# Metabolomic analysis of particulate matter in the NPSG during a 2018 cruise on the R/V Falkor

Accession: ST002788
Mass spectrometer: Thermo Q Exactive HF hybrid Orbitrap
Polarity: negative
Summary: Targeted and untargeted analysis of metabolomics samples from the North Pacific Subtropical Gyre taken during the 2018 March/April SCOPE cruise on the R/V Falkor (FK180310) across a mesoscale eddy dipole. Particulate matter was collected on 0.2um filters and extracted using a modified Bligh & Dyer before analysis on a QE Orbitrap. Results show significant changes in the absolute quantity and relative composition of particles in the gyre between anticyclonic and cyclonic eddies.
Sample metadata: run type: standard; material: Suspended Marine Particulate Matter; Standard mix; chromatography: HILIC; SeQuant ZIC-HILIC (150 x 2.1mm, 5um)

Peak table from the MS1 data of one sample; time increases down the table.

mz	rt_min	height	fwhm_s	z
421.088	9.65	1.2e5	13	-
160.051	9.65	1.2e5	6	-
177.077	9.65	1.1e5	7	-
146.071	9.65	9.3e4	13	-
248.868	9.65	8.0e4	4	-
244.882	9.65	5.0e4	6	-
822.134	9.66	1.0e5	25	-
110.933	9.66	1.0e5	13	-
834.135	9.66	9.3e4	7	-
114.018	9.66	7.5e4	6	-
138.066	9.66	7.2e4	14	-
61.009	9.66	6.3e4	6	-
68.013	9.68	2.3e5	7	-
110.035	9.68	1.7e5	8	-
149.046	9.68	1.4e5	5	-
60.957	9.68	1.3e5	16	-
111.019	9.68	1.2e5	13	-
172.062	9.68	1.1e5	5	-
421.549	9.68	1.0e5	12	-
140.046	9.68	8.9e4	9	-
214.903	9.68	8.9e4	35	-
151.950	9.69	3.1e5	16	-
96.953	9.69	2.1e5	46	-
150.066	9.69	1.4e5	8	-
99.019	9.69	8.4e4	14	-
150.918	9.69	5.4e4	7	-
134.981	9.72	5.1e5	8	-
153.948	9.72	1.3e5	14	-
152.947	9.74	5.4e5	58	-
327.120	9.74	2.6e5	11	-
138.859	9.74	8.7e4	25	-
211.939	9.74	6.7e4	11	-
108.936	9.75	3.2e5	46	-
166.927	9.75	2.0e5	15	-
100.039	9.75	7.7e4	11	-
103.998	9.75	5.1e4	4	-
93.008	9.78	1.4e5	6	-
168.924	9.78	1.1e5	12	-
74.961	9.78	7.5e4	15	-
259.119	9.78	6.7e4	5	-
167.836	9.80	5.8e5	9	-
61.001	9.80	3.8e5	12	-
208.941	9.80	2.9e5	13	-
66.009	9.80	1.5e5	5	-
173.828	9.80	1.3e5	11	-
209.941	9.80	1.1e5	15	-
83.993	9.80	6.8e4	5	-
112.998	9.80	6.2e4	7	-
210.938	9.81	2.2e5	15	-
197.807	9.81	1.5e5	9	-
75.008	9.81	1.4e5	50	-
172.830	9.81	1.3e5	15	-
169.833	9.83	6.2e5	14	-
111.055	9.83	7.7e4	10	-
128.034	9.83	7.5e4	6	-
117.091	9.83	6.5e4	6	-
171.831	9.84	4.2e5	11	-
61.017	9.84	4.0e5	5	-
60.869	9.84	4.0e5	12	-
203.056	9.84	8.3e4	12	-
199.805	9.84	8.2e4	8	-
224.918	9.84	7.0e4	9	-
245.043	9.86	4.0e5	11	-
170.832	9.86	2.5e5	14	-
217.108	9.87	8.0e4	8	-
410.564	9.90	1.9e5	18	-
103.039	9.90	8.7e4	52	-
149.994	9.90	7.2e4	15	-
312.397	9.92	8.7e4	5	-
129.091	9.92	8.4e4	34	-
123.901	9.93	6.3e5	24	-
125.899	9.93	2.9e5	13	-
61.036	9.93	2.1e5	20	-
263.114	9.93	1.4e5	27	-
346.872	9.95	4.5e5	15	-
60.976	9.95	1.1e5	5	-
114.019	9.95	1.1e5	11	-
103.998	9.95	9.6e4	5	-
255.923	9.95	8.6e4	5	-
348.870	9.96	3.4e5	13	-
166.054	9.96	2.3e5	40	-
219.087	9.98	1.7e5	30	-
233.103	9.98	1.4e5	26	-
227.335	9.99	1.7e5	32	-
173.082	9.99	1.6e5	49	-
203.092	9.99	9.4e4	31	-
215.092	10.01	1.4e5	41	-
560.876	10.01	1.1e5	20	-
61.017	10.02	1.9e5	9	-
61.009	10.02	1.5e5	20	-
61.027	10.04	2.3e5	15	-
312.130	10.04	1.0e5	9	-
245.103	10.04	8.4e4	8	-
134.046	10.04	6.3e4	19	-
118.050	10.05	2.8e5	13	-
74.024	10.05	1.4e5	21	-
311.398	10.05	1.0e5	12	-
300.924	10.05	7.3e4	10	-
403.556	10.07	6.1e5	32	2
311.897	10.07	1.6e5	13	-
114.935	10.08	4.4e5	30	-
157.997	10.08	2.6e5	113	-
393.536	10.08	2.1e5	12	2
830.089	10.08	1.9e5	18	1
421.549	10.08	1.6e5	9	-
158.030	10.08	1.2e5	12	-
809.122	10.08	1.1e5	24	-
213.149	10.08	8.6e4	7	-
115.039	10.10	2.7e5	12	-
201.077	10.10	1.6e5	44	-
158.963	10.10	1.2e5	18	-
65.013	10.11	2.8e5	19	-
85.028	10.11	1.6e5	22	-
117.003	10.11	1.1e5	22	-
255.923	10.11	9.7e4	8	-
134.960	10.13	4.4e5	29	-
808.120	10.13	3.4e5	28	-
174.077	10.13	1.5e5	12	-
152.970	10.13	9.0e4	5	-
60.967	10.14	6.2e5	4	-
243.099	10.14	3.0e5	11	-
61.027	10.14	2.3e5	9	-
404.559	10.14	1.4e5	18	-
60.978	10.14	1.1e5	7	-
289.130	10.14	9.6e4	7	-
61.017	10.16	4.8e5	5	-
172.957	10.16	3.4e5	20	-
80.916	10.16	3.2e5	15	-
123.055	10.16	2.6e5	10	-
78.918	10.16	1.8e5	81	-
273.121	10.16	7.9e4	11	-
60.870	10.17	4.9e5	13	-
60.957	10.17	2.7e5	52	-
101.060	10.17	2.0e5	31	-
231.087	10.17	1.4e5	59	-
145.051	10.19	5.5e5	6	-
92.024	10.19	4.1e5	7	-
136.051	10.19	3.3e5	13	-
68.013	10.19	3.1e5	13	-
82.040	10.19	2.7e5	4	-
111.055	10.19	2.3e5	9	-
65.997	10.19	2.0e5	9	-
138.066	10.19	1.8e5	13	-
108.019	10.19	1.6e5	4	-
416.564	10.19	1.2e5	7	-
105.045	10.20	5.6e5	5	-
120.056	10.20	5.1e5	7	-
118.040	10.20	4.9e5	6	-
121.051	10.20	4.8e5	5	-
131.035	10.20	4.5e5	13	-
130.040	10.20	4.3e5	6	-
171.067	10.20	3.8e5	6	-
159.066	10.20	3.5e5	31	-
148.051	10.20	3.5e5	15	-
157.051	10.20	3.2e5	9	-
175.062	10.20	3.2e5	11	-
134.035	10.20	2.9e5	6	-
147.067	10.20	2.8e5	9	-
163.062	10.20	2.6e5	8	-
133.051	10.20	2.5e5	12	-
186.078	10.20	2.4e5	21	-
90.009	10.20	2.3e5	10	-
250.093	10.20	2.3e5	14	-
89.023	10.20	2.3e5	12	-
185.082	10.20	2.1e5	6	-
144.056	10.20	2.1e5	8	-
415.042	10.20	1.7e5	30	2
136.957	10.20	9.4e4	31	-
100.039	10.20	8.6e4	8	-
173.977	10.20	7.2e4	7	-
125.017	10.22	5.3e5	10	-
140.965	10.22	3.7e5	27	-
129.018	10.22	2.7e5	69	-
228.081	10.22	1.9e5	11	-
259.119	10.22	1.2e5	27	-
134.987	10.22	8.7e4	12	-
135.970	10.23	1.5e5	113	-
277.130	10.23	1.3e5	34	-
157.015	10.23	1.1e5	8	-
192.976	10.23	9.8e4	26	-
88.039	10.25	6.1e5	11	-
170.041	10.25	1.3e5	12	-
60.974	10.25	1.3e5	29	-
101.034	10.25	1.0e5	22	-
207.953	10.25	8.8e4	7	-
98.006	10.26	2.3e5	13	-
130.061	10.26	2.2e5	10	-
91.058	10.26	1.0e5	8	-
103.039	10.28	7.5e4	9	-
61.009	10.29	1.5e5	6	-
82.029	10.31	3.9e5	4	-
65.013	10.31	2.4e5	4	-
155.058	10.31	1.9e5	13	-
255.032	10.31	1.2e5	22	-
168.015	10.31	1.1e5	10	-
414.541	10.32	3.7e5	44	-
60.979	10.32	1.2e5	8	-
117.091	10.32	9.6e4	13	-
138.019	10.32	8.4e4	10	-
130.050	10.34	5.9e5	11	-
61.004	10.34	1.9e5	27	-
194.042	10.34	1.7e5	12	-
149.046	10.34	9.1e4	7	-
61.011	10.35	1.1e5	6	-
61.037	10.35	1.1e5	7	-
115.003	10.37	4.3e5	17	-
237.002	10.37	1.9e5	12	-
233.103	10.37	1.2e5	14	-
318.096	10.38	6.0e5	14	-
117.003	10.38	8.8e4	10	-
71.013	10.40	1.6e5	17	-
256.096	10.41	2.4e5	9	-
197.022	10.41	1.6e5	13	-
425.569	10.43	2.1e5	24	-
61.036	10.43	1.8e5	60	-
134.987	10.43	1.1e5	4	-
134.046	10.43	1.0e5	22	-
206.075	10.44	8.6e4	27	-
135.960	10.44	6.8e4	5	-
128.031	10.46	3.4e5	11	-
95.979	10.46	3.3e5	90	-
146.071	10.46	1.1e5	14	-
149.994	10.46	8.4e4	8	-
312.397	10.47	1.1e5	11	-
254.698	10.49	3.9e5	46	-
311.897	10.49	1.5e5	32	-
158.963	10.49	1.3e5	9	-
127.896	10.49	1.2e5	22	-
416.564	10.49	1.0e5	9	-
128.034	10.49	9.4e4	6	-
249.970	10.50	1.7e5	28	-
310.898	10.50	1.5e5	6	-
152.970	10.50	1.3e5	51	-
117.091	10.50	1.1e5	14	-
277.130	10.50	9.3e4	9	-
84.008	10.52	1.2e5	20	-
60.870	10.53	5.2e5	15	-
147.067	10.53	1.5e5	18	-
220.938	10.53	1.1e5	9	-
74.024	10.53	9.0e4	12	-
61.009	10.55	1.5e5	27	-
311.398	10.55	1.2e5	18	-
75.008	10.55	9.5e4	6	-
66.009	10.56	1.5e5	8	-
256.947	10.58	1.2e5	42	-
96.976	10.59	2.7e5	68	-
134.985	10.59	1.2e5	47	-
410.564	10.59	9.9e4	6	-
118.050	10.61	2.7e5	12	-
111.055	10.61	2.1e5	15	-
227.332	10.62	2.0e5	34	-
158.030	10.62	1.7e5	9	-
100.984	10.62	1.7e5	5	-
171.138	10.62	9.6e4	14	-
310.090	10.64	2.8e5	13	-
143.555	10.65	2.1e5	7	-
213.073	10.67	1.1e5	18	-
117.003	10.67	1.0e5	13	-
60.967	10.68	4.9e5	20	-
131.035	10.68	4.0e5	5	-
82.040	10.68	3.6e5	6	-
110.035	10.68	2.5e5	12	-
177.077	10.68	1.5e5	14	-
83.993	10.68	1.4e5	14	-
111.019	10.68	1.2e5	16	-
178.036	10.68	8.8e4	5	-
259.119	10.68	6.5e4	8	-
148.051	10.70	4.3e5	5	-
61.017	10.70	4.3e5	17	-
68.013	10.70	4.2e5	5	-
65.013	10.70	3.9e5	10	-
122.035	10.70	3.6e5	6	-
134.035	10.70	3.5e5	6	-
150.066	10.70	3.1e5	7	-
107.024	10.70	2.4e5	6	-
138.066	10.70	1.5e5	15	-
120.056	10.71	5.3e5	5	-
92.024	10.71	4.9e5	5	-
105.045	10.71	4.2e5	5	-
136.051	10.71	3.9e5	5	-
82.029	10.71	3.8e5	14	-
189.077	10.71	2.2e5	15	-
146.071	10.71	1.4e5	4	-
173.082	10.71	1.4e5	14	-
203.092	10.71	1.1e5	24	-
114.019	10.71	1.0e5	15	-
185.082	10.71	8.7e4	16	-
61.003	10.73	3.4e5	10	-
128.034	10.73	1.4e5	9	-
114.935	10.74	4.6e5	203	-
277.130	10.74	1.1e5	13	-
237.124	10.76	8.0e4	10	-
168.015	10.77	2.9e5	12	-
393.535	10.77	1.5e5	21	-
129.091	10.77	1.4e5	29	-
215.092	10.77	7.5e4	6	-
80.011	10.79	1.1e5	6	-
185.041	10.80	2.8e5	9	-
127.050	10.80	2.2e5	12	-
103.039	10.80	1.2e5	27	-
196.025	10.80	5.7e4	10	-
243.032	10.82	1.9e5	8	-
375.119	10.82	1.8e5	14	-
138.066	10.82	1.5e5	7	-
60.978	10.82	1.4e5	29	-
137.023	10.82	1.3e5	6	-
157.015	10.82	1.3e5	28	-
136.957	10.82	8.7e4	12	-
93.033	10.83	4.3e5	22	-
128.034	10.83	1.4e5	9	-
321.049	10.83	1.1e5	6	-
352.146	10.85	2.2e5	13	-
61.017	10.85	2.2e5	13	-
213.025	10.85	1.3e5	6	-
207.953	10.85	1.1e5	18	-
289.042	10.86	1.8e5	13	-
147.067	10.86	1.3e5	7	-
74.024	10.86	1.3e5	6	-
404.057	10.86	9.4e4	10	-
300.924	10.86	9.3e4	10	-
363.079	10.88	3.8e5	12	-
206.075	10.88	6.7e4	11	-
280.104	10.89	1.6e5	8	-
154.946	10.92	1.0e5	19	-
151.039	10.92	8.4e4	8	-
131.045	10.94	4.8e5	11	-
75.008	10.94	1.3e5	14	-
98.966	10.94	8.5e4	9	-
149.046	10.94	6.4e4	9	-
331.115	10.95	3.3e5	12	-
198.078	10.95	1.3e5	12	-
135.960	10.95	6.2e4	12	-
129.055	10.97	2.0e5	33	-
61.003	10.97	1.6e5	8	-
100.039	10.97	9.7e4	23	-
219.051	10.98	4.3e5	10	-
158.963	10.98	9.0e4	11	-
102.055	11.00	1.8e5	12	-
60.974	11.00	1.5e5	30	-
287.125	11.00	1.5e5	9	-
61.010	11.00	1.5e5	13	-
113.034	11.00	9.9e4	14	-
171.025	11.01	1.9e5	12	-
194.969	11.01	1.5e5	59	-
84.008	11.01	1.2e5	14	-
161.081	11.01	1.2e5	68	-
192.976	11.01	8.7e4	43	-
127.039	11.03	1.2e5	23	-
201.077	11.03	8.9e4	13	-
171.138	11.04	9.1e4	7	-
136.957	11.04	7.9e4	7	-
134.985	11.06	1.3e5	45	-
61.010	11.06	1.2e5	7	-
61.005	11.06	1.2e5	7	-
198.956	11.06	1.1e5	16	-
312.896	11.06	8.8e4	11	-
207.953	11.07	1.2e5	6	-
99.019	11.07	1.0e5	7	-
310.898	11.09	1.0e5	10	-
60.870	11.10	5.5e5	12	-
61.027	11.10	2.9e5	32	-
114.019	11.12	9.4e4	6	-
300.924	11.12	8.6e4	7	-
134.960	11.13	5.2e5	87	-
227.329	11.13	1.6e5	20	-
143.070	11.13	1.5e5	91	-
61.009	11.13	1.4e5	33	-
60.869	11.16	5.8e5	5	-
74.024	11.16	1.8e5	19	-
277.129	11.16	1.1e5	18	-
130.040	11.18	3.9e5	5	-
118.040	11.18	3.8e5	4	-
144.056	11.18	1.7e5	9	-
201.077	11.18	9.7e4	5	-
94.989	11.19	4.8e5	21	-
105.959	11.19	7.9e4	8	-
92.959	11.21	1.0e5	19	-
560.876	11.22	2.7e5	22	-
144.014	11.22	2.1e5	8	-
104.034	11.24	2.2e5	9	-
60.978	11.24	1.7e5	19	-
237.124	11.24	7.5e4	8	-
203.092	11.24	6.6e4	14	-
163.062	11.25	6.0e5	4	-
92.024	11.25	5.7e5	4	-
65.013	11.25	5.4e5	4	-
148.051	11.25	5.3e5	4	-
82.029	11.25	5.3e5	7	-
136.051	11.25	5.1e5	4	-
121.051	11.25	5.1e5	8	-
66.009	11.25	4.8e5	12	-
120.056	11.25	4.3e5	11	-
105.045	11.25	4.1e5	13	-
122.035	11.25	4.0e5	13	-
134.035	11.25	3.9e5	10	-
82.040	11.25	3.8e5	10	-
175.062	11.25	3.7e5	7	-
107.024	11.25	3.5e5	4	-
171.067	11.25	3.5e5	12	-
81.045	11.25	3.5e5	10	-
